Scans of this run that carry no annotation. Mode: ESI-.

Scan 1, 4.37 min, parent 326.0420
[59.016,5] / [130.090,100]

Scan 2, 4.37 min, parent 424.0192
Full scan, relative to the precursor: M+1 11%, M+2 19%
[59.014,5] / [130.086,100] / [156.990,2] / [228.061,6]

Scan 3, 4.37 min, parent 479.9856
[59.013,3] / [89.024,8] / [130.088,100] / [131.093,7] / [132.096,3] /
[156.994,3] / [187.011,5] / [228.061,7] / [284.165,3]

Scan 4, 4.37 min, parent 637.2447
[89.021,2] / [130.088,47] / [187.003,2] / [272.100,2] / [284.167,2] /
[299.135,100] / [300.140,4] / [343.174,2]

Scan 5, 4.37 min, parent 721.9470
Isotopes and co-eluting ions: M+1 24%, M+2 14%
[130.088,36] / [156.994,29] / [228.067,81] / [230.060,29] / [258.072,13] /
[299.135,100] / [326.034,13] / [328.044,13] / [365.970,13] / [424.015,13]

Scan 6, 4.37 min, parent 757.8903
[130.091,18] / [156.987,18] / [228.059,39] / [299.128,12] / [299.147,12] /
[326.041,12] / [392.871,48] / [392.891,25] / [463.961,100] / [561.923,67]

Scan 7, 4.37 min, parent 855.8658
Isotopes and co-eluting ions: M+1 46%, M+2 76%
[130.083,5] / [228.063,19] / [392.868,31] / [463.954,67] / [490.849,31] /
[561.923,100] / [588.832,14] / [588.855,9] / [659.923,41] / [757.881,9]

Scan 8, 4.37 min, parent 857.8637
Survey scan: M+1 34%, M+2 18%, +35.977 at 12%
[392.880,41] / [394.873,27] / [463.939,55] / [465.948,41] / [490.849,27] /
[561.913,68] / [563.934,100] / [617.881,41] / [659.891,55] / [661.907,68]

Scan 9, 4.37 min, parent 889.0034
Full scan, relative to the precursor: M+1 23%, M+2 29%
[228.061,100] / [299.138,61] / [424.009,34] / [426.020,51] / [495.086,48] /
[497.092,40] / [561.930,29] / [593.060,29] / [595.054,32] / [633.001,54]

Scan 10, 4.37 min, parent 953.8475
[228.067,34] / [230.066,14] / [299.138,28] / [426.020,21] / [463.945,21] /
[561.927,44] / [588.842,28] / [659.920,100] / [686.802,28] / [757.900,80]

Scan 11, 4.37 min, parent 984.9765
[228.069,42] / [299.138,22] / [326.039,28] / [424.018,100] / [495.096,44] /
[521.989,44] / [522.008,67] / [593.060,73] / [619.964,34] / [691.040,38]

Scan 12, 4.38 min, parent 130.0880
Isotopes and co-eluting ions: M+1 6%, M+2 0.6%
[44.999,17] / [66.037,9] / [80.057,9] / [82.069,9] / [84.079,9] /
[130.091,100]

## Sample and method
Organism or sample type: Homo sapiens
MS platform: ABI Sciex 6600 TripleTOF
Study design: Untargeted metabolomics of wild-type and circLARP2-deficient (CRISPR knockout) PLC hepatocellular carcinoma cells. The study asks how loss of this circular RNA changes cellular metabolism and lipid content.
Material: Cultured cells
Strain: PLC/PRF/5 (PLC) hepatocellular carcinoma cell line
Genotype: circLARP2 knockout
Sample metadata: chromatography: HILIC; ACQUITY UPLC BEH Amide (100 x 2.1mm,1.7um)
Data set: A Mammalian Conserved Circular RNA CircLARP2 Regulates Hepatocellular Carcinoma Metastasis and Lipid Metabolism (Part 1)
